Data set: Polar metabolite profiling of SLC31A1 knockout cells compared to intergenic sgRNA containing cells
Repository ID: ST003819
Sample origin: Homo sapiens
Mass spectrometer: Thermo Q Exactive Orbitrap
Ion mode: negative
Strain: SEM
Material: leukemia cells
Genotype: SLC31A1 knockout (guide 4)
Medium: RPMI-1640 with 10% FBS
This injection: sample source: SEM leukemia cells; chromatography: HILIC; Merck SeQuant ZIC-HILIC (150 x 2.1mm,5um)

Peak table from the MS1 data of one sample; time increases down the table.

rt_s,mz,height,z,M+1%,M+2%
839,355.052,6.3e5,1,12,-
839,283.010,5.5e5,-,-,-
839,154.998,3.3e5,-,-,-
840,198.989,7.7e5,1,12,-
840,166.054,5.1e5,-,-,-
840,475.073,1.7e5,-,-,-
843,113.024,3.2e5,-,-,-
843,263.004,2.2e5,-,-,-
845,437.058,1.1e6,1,18,-
845,365.037,3.2e5,-,-,-
845,487.073,1.8e5,-,-,-
846,334.042,1.3e6,1,12,-
846,361.042,6.5e5,1,11,-
847,345.010,5.8e5,1,17,-
847,285.025,5.5e5,1,12,-
847,415.052,2.4e5,-,-,-
847,346.042,1.7e5,-,-,-
849,295.031,5.3e5,-,-,-
850,218.031,1.7e5,-,-,-
851,333.047,8.0e5,1,10,-
851,247.010,6.6e5,-,-,-
851,237.025,3.7e5,-,-,-
852,315.047,5.1e5,1,12,-
852,385.042,3.0e5,-,-,-
852,281.015,1.8e5,-,-,-
853,358.042,2.3e5,-,-,-
857,112.004,3.2e5,-,-,-
857,355.031,2.5e5,-,-,-
858,197.009,9.5e5,1,11,-
858,151.004,7.4e5,1,8,-
858,123.009,5.1e5,-,-,-
858,295.010,2.4e5,-,-,-
858,339.036,1.7e5,-,-,-
859,173.105,1.5e6,1,6,-
859,243.015,8.1e5,1,10,-
859,131.083,5.0e5,-,-,-
859,138.094,2.0e5,-,-,-
860,522.073,3.5e5,-,-,-
860,219.015,3.0e5,-,-,-
860,252.999,1.9e5,-,-,-
862,183.113,8.9e5,-,-,-
864,259.010,9.0e5,-,-,-
864,409.063,3.3e5,-,-,-
864,400.052,1.7e5,-,-,-
865,387.021,4.5e5,-,-,-
865,325.041,3.1e5,-,-,-
866,289.020,1.5e6,1,12,-
866,273.025,1.2e6,1,11,-
867,212.020,6.1e5,1,7,-
867,401.036,5.6e5,-,-,-
867,168.030,1.8e5,-,-,-
869,242.031,3.0e5,-,-,-
871,173.009,5.1e5,-,-,-
872,256.010,1.9e5,-,-,-
873,298.021,3.4e5,-,-,-
875,227.020,1.5e6,-,-,-
875,240.999,9.0e5,1,9,-
875,329.052,4.9e5,-,-,-
875,196.025,1.9e5,-,-,-
875,331.067,1.8e5,-,-,-
876,181.014,1.6e6,1,8,-
876,240.015,2.4e5,-,-,-
877,241.036,3.3e5,-,-,-
880,329.015,3.4e5,1,16,-
880,444.025,1.8e5,1,37,-
882,302.016,1.1e6,1,11,-
882,327.036,3.3e5,-,-,-
882,463.054,1.8e5,-,-,-
883,275.052,2.1e5,-,-,-
884,214.000,3.1e5,-,-,-
884,170.010,2.5e5,-,-,-
884,359.062,1.9e5,-,-,-
885,213.004,4.6e5,1,9,-
885,196.976,1.8e5,-,-,-
888,226.000,9.5e5,1,10,-
888,194.010,1.8e5,-,-,-
890,185.009,2.3e5,-,-,-
891,275.005,1.2e6,1,11,-
891,116.929,6.8e5,-,-,-
891,231.015,5.2e5,1,11,-
891,179.020,2.7e5,-,-,-
891,258.921,2.2e5,-,-,-
892,272.883,4.3e5,-,-,-
892,221.030,3.3e5,-,-,-
894,305.015,4.2e5,-,-,-
896,291.036,4.8e5,1,12,-
896,154.015,3.9e5,-,-,-
896,112.937,3.9e5,-,-,-
897,195.906,3.2e5,-,-,-
897,258.026,2.7e5,-,-,-
897,219.051,1.8e5,-,-,-
897,324.037,1.6e5,-,-,-
898,149.009,5.2e5,-,-,-
900,333.010,1.8e5,-,-,-
901,389.037,7.4e5,1,14,-
902,194.906,1.9e6,-,-,-
905,252.015,1.7e5,-,-,-
908,325.021,6.1e5,1,16,-
908,381.032,1.9e5,-,-,-
910,431.047,2.5e5,-,-,-
910,320.026,1.7e5,-,-,-
911,228.999,5.8e5,1,10,-
911,249.025,5.5e5,-,-,-
914,209.009,9.2e5,1,11,-
916,228.015,6.0e5,-,-,-
920,187.025,8.9e5,1,8,-
923,153.019,9.2e5,1,8,-
923,137.024,6.8e5,1,8,-
925,155.035,4.0e5,-,-,-
925,348.987,1.8e5,-,-,-
926,139.004,2.2e5,-,-,-
927,335.026,2.3e6,1,13,3
927,225.004,2.0e6,1,9,-
927,213.004,6.4e5,-,-,-
927,240.999,5.7e5,1,13,-
927,194.994,4.3e5,-,-,-
927,381.988,2.0e5,-,-,-
927,238.983,2.0e5,-,-,-
928,252.999,1.3e6,1,10,-
928,287.005,1.2e6,1,12,-
928,222.989,4.8e5,-,-,-
928,256.010,4.4e5,1,9,-
928,151.004,4.3e5,-,-,-
928,178.999,3.6e5,-,-,-
928,206.994,3.4e5,-,-,-
928,166.999,2.7e5,-,-,-
929,268.994,1.0e6,1,11,-
929,255.015,7.5e5,-,-,-
929,435.042,1.6e5,-,-,-
930,320.026,3.5e5,-,-,-
930,286.021,2.5e5,-,-,-
932,231.015,1.4e6,1,8,-
932,260.874,3.5e5,-,-,-
932,232.046,3.3e5,-,-,-
933,276.036,4.8e5,-,-,-
933,204.052,2.8e5,-,-,-
933,158.925,2.7e5,-,-,-
933,447.042,2.1e5,-,-,-
933,299.005,2.1e5,-,-,-
933,333.010,1.8e5,-,-,-
934,256.994,3.5e5,-,-,-
934,375.021,2.4e5,-,-,-
934,417.031,2.2e5,-,-,-
935,318.858,1.0e6,-,-,-
935,340.840,2.1e5,-,-,-
935,459.042,1.8e5,-,-,-
936,451.037,3.2e5,-,-,-
936,363.021,1.8e5,-,-,-
936,443.047,1.8e5,-,-,-
936,413.036,1.8e5,-,-,-
938,405.032,1.9e5,-,-,-
939,115.004,3.7e5,-,-,-
939,341.016,3.2e5,-,-,-
940,312.036,1.9e5,-,-,-
945,268.010,2.6e5,-,-,-
947,345.011,1.7e5,-,-,-
951,410.960,1.4e6,1,16,7
951,387.021,2.8e5,-,-,-
956,284.989,5.9e5,1,11,-
956,267.015,2.2e5,1,24,-
958,169.014,2.9e5,-,-,-
959,199.025,3.6e5,-,-,-
960,153.019,1.0e6,1,8,-
960,215.020,4.9e5,1,10,-
960,171.030,4.5e5,-,-,-
963,287.005,2.3e6,1,12,3
964,268.994,1.2e6,1,10,-
965,222.989,4.0e5,-,-,-
965,303.000,2.7e5,-,-,-
969,444.948,7.6e5,-,-,-
970,193.014,1.7e5,-,-,-
972,313.020,8.6e5,-,-,-
975,357.011,4.9e5,1,15,-
979,214.984,1.2e6,1,8,-
981,389.037,6.0e5,1,17,-
988,328.925,3.4e5,-,-,-
990,305.015,2.6e5,1,12,-
990,234.989,2.0e5,-,-,-
991,237.004,3.3e5,1,23,-
997,250.948,2.2e5,-,-,-
1002,484.880,4.3e5,-,-,-
1003,406.903,1.4e6,-,-,-
1003,256.994,1.9e5,-,-,-
1006,240.999,4.5e5,1,12,-
1008,407.902,2.8e5,-,-,-
1008,314.886,1.6e5,-,-,-
1009,408.899,1.8e5,-,-,-
1018,135.945,1.8e5,-,-,-
1019,231.975,4.6e5,1,9,11
1020,170.997,3.3e5,-,-,-
1021,268.010,4.5e5,1,20,-
1030,293.176,5.7e5,1,23,-
1034,237.125,4.8e5,1,16,-
1034,292.892,2.7e5,-,-,-
1035,94.993,3.6e5,-,-,-
1042,313.931,1.6e5,-,-,-
1048,94.993,4.1e5,-,-,-
1050,173.958,3.9e5,1,16,-
1052,154.948,1.7e6,-,-,-
1052,174.955,2.5e5,-,-,-
1053,232.925,9.2e5,-,-,-
1056,94.993,4.0e5,-,-,-
1058,128.035,5.4e5,-,-,-
1058,155.947,1.8e5,-,-,-
1060,162.960,6.4e5,-,-,-
1060,127.999,2.9e5,-,-,-
1062,145.014,4.6e5,1,6,-
1064,188.020,1.8e5,-,-,-
1068,88.988,3.8e5,-,-,-
1073,144.975,6.4e5,-,-,-
1078,144.975,1.1e6,-,-,-
1078,122.972,2.3e5,-,-,-
1080,860.053,3.2e5,-,-,-
1080,162.969,2.7e5,-,-,-
1080,754.422,1.8e5,-,-,-
1080,468.855,1.7e5,-,-,-
1081,335.900,2.1e6,-,-,-
1081,230.936,1.3e6,-,-,-
1081,204.971,1.2e6,-,-,-
1081,163.015,3.3e5,-,-,-
1081,122.972,2.7e5,-,-,-
1081,309.951,2.7e5,-,-,-
1081,878.215,2.4e5,-,-,-
1081,188.948,2.3e5,-,-,-
1081,601.806,2.2e5,-,-,-
1081,356.904,2.0e5,-,-,-
1081,767.754,1.6e5,-,-,-
1081,478.857,1.6e5,-,-,-
1082,336.901,1.2e6,-,-,-
1082,310.935,8.6e5,-,-,-
1082,343.897,7.2e5,-,-,-
1082,270.929,5.0e5,-,-,-
1082,686.281,4.8e5,-,-,-
1082,124.001,3.9e5,-,-,-
1082,760.758,3.4e5,-,-,-
1082,294.921,3.2e5,-,-,-
1082,294.886,3.1e5,-,-,-
1082,203.987,2.2e5,-,-,-
1082,845.730,2.1e5,-,-,-
1082,866.723,2.1e5,-,-,-
1082,168.962,2.0e5,-,-,-
1082,150.962,1.7e5,-,-,-
1082,180.926,1.6e5,-,-,-
1084,771.748,2.1e6,1,16,-
1084,144.975,1.9e6,-,-,-
1084,791.744,1.5e6,1,13,-
1084,401.370,1.5e6,-,-,-
1084,526.828,1.1e6,-,-,-
1084,802.745,6.9e5,-,-,-
1084,654.790,5.9e5,-,-,-
1084,838.063,3.8e5,-,-,-
1084,792.246,3.7e5,2,52,-
1084,707.773,3.1e5,-,-,-
1084,162.951,2.9e5,-,-,-
1084,449.861,2.7e5,-,-,-
1084,188.932,2.5e5,-,-,-
1084,402.884,2.2e5,-,-,-
1084,303.909,1.8e5,-,-,-
1085,579.811,2.2e6,1,9,-
1085,348.388,1.8e6,2,55,-
1085,368.384,1.4e6,-,-,-
1085,908.712,1.0e6,-,-,-
1085,877.713,8.8e5,-,-,-
1085,754.088,6.7e5,-,-,-
1085,719.266,5.6e5,2,115,-
1085,772.249,5.6e5,2,59,-
1085,864.723,5.4e5,-,-,-
1085,613.300,5.2e5,-,-,-
1085,633.297,4.9e5,2,70,-
1085,190.955,4.5e5,-,-,-
1085,767.418,4.3e5,-,-,-
1085,983.678,4.1e5,-,-,-
1085,580.313,4.0e5,2,53,-
1085,91.639,3.7e5,-,-,-
1085,789.743,3.0e5,-,-,-
1085,79.865,2.4e5,-,-,-
1085,438.929,2.3e5,-,-,-
1085,522.863,2.2e5,-,-,-
1085,384.876,2.1e5,-,-,-
1085,103.414,1.9e5,-,-,-
1085,163.994,1.7e5,-,-,-
1086,96.988,2.0e6,-,-,-
1086,277.925,1.4e6,-,-,-
1086,484.850,1.2e6,-,-,-
1086,82.975,8.7e5,-,-,-
1086,758.759,7.7e5,-,-,-
1086,560.317,6.6e5,2,43,-
1086,666.282,6.5e5,2,69,-
1086,416.899,6.0e5,-,-,-
1086,732.095,5.5e5,-,-,-
1086,789.409,5.3e5,-,-,-
1086,237.932,5.0e5,-,-,-
1086,482.871,4.9e5,-,-,-
1086,683.443,4.6e5,-,-,-
1086,256.927,4.4e5,-,-,-
1086,950.693,3.8e5,-,-,-
1086,420.864,3.6e5,-,-,-
1086,696.777,3.5e5,-,-,-
1086,389.878,3.3e5,-,-,-
1086,378.886,2.8e5,-,-,-
1086,931.195,2.5e5,-,-,-
1086,845.230,2.4e5,-,-,-
1086,813.739,2.2e5,-,-,-
1086,211.953,2.2e5,-,-,-
1086,315.402,1.9e5,-,-,-
1087,453.850,2.1e6,-,-,-
1087,272.921,1.9e6,-,-,-
1087,652.791,1.5e6,1,12,-
1087,270.942,1.2e6,-,-,-
1087,844.728,1.1e6,-,-,-
1087,897.709,7.4e5,1,25,-
1087,246.942,7.0e5,-,-,-
1087,295.405,6.4e5,-,-,-
1087,480.853,3.6e5,-,-,-
1087,825.231,3.6e5,-,-,-
1087,362.891,3.0e5,-,-,-
1087,164.978,2.7e5,-,-,-
1087,134.973,2.5e5,-,-,-
1087,416.947,2.5e5,-,-,-
1087,454.351,2.5e5,-,-,-
1087,156.955,2.5e5,-,-,-
1087,383.889,2.2e5,-,-,-
1087,313.918,2.1e5,-,-,-
1087,82.973,2.0e5,-,-,-
1087,244.963,2.0e5,-,-,-
1087,225.969,1.7e5,-,-,-
1087,401.083,1.7e5,-,-,-
1088,171.960,8.4e5,-,-,-
1088,162.953,7.9e5,-,-,-
1088,376.907,7.6e5,-,-,-
1088,162.966,6.4e5,-,-,-
1088,970.689,5.8e5,-,-,-
1088,739.261,5.4e5,-,-,-
1088,400.890,3.7e5,-,-,-
1088,269.958,3.4e5,-,-,-
1088,162.970,2.9e5,-,-,-
1088,895.373,2.9e5,-,-,-
1088,122.963,2.8e5,-,-,-
1088,228.840,2.6e5,-,-,-
1088,489.853,2.5e5,-,-,-
1088,386.881,1.9e5,-,-,-
1089,314.900,2.2e6,-,-,-
1089,228.941,4.7e5,-,-,-
1089,188.930,3.1e5,-,-,-
1089,768.086,1.9e5,-,-,-
1089,898.210,1.8e5,-,-,-
1090,190.943,4.9e5,-,-,-
1090,162.905,3.6e5,-,-,-
1090,873.384,3.3e5,-,-,-
1090,749.766,2.5e5,-,-,-
1092,185.976,2.9e5,-,-,-
1092,296.919,2.7e5,-,-,-
1094,372.894,2.3e5,-,-,-
1095,306.922,2.1e5,-,-,-
1097,266.929,2.2e5,-,-,-
1099,200.957,1.8e5,-,-,-
1100,80.965,3.0e5,-,-,-
1101,408.855,4.4e5,-,-,-
1101,355.873,3.7e5,-,-,-
1101,693.766,1.9e5,-,-,-
1101,779.735,1.9e5,-,-,-
1101,799.731,1.7e5,-,-,-
1102,522.806,4.8e5,-,-,-
1102,375.869,3.7e5,-,-,-
1102,726.751,2.3e5,-,-,-
1102,673.770,2.3e5,-,-,-
1102,746.748,2.1e5,-,-,-
1102,640.782,1.7e5,-,-,-
1102,832.715,1.6e5,-,-,-
1103,350.870,1.8e6,1,4,5
1103,456.834,7.9e5,1,8,-
1103,840.706,3.0e5,-,-,-
1103,734.738,2.8e5,-,-,-
1103,562.800,2.7e5,-,-,-
1103,681.756,2.2e5,-,-,-
1103,620.786,2.0e5,-,-,-
1103,754.736,1.8e5,-,-,-
1103,946.671,1.7e5,-,-,-
1104,416.842,1.6e6,1,4,6
1104,628.773,4.2e5,1,10,-
1104,284.898,2.3e5,-,-,-
1107,472.808,3.7e5,-,-,-
1107,538.779,2.5e5,-,-,-
1107,644.747,2.0e5,-,-,-
1107,424.829,1.9e5,1,21,-
1108,432.816,7.6e5,1,8,15
1108,161.958,1.6e5,-,-,-
1109,182.931,1.3e6,-,-,-
1109,326.852,1.3e6,1,5,13
1109,366.844,8.1e5,1,4,13
1109,156.952,3.2e5,-,-,-
1109,140.940,2.0e5,-,-,-
1109,554.755,1.8e5,-,-,-
1110,488.782,2.5e5,-,-,-
1111,260.880,2.0e6,1,3,13
1111,448.790,5.1e5,1,10,20
1111,200.942,3.0e5,-,-,-
1113,382.818,5.4e5,1,4,23
1114,139.976,1.5e6,-,-,-
1114,194.908,4.3e5,-,-,-
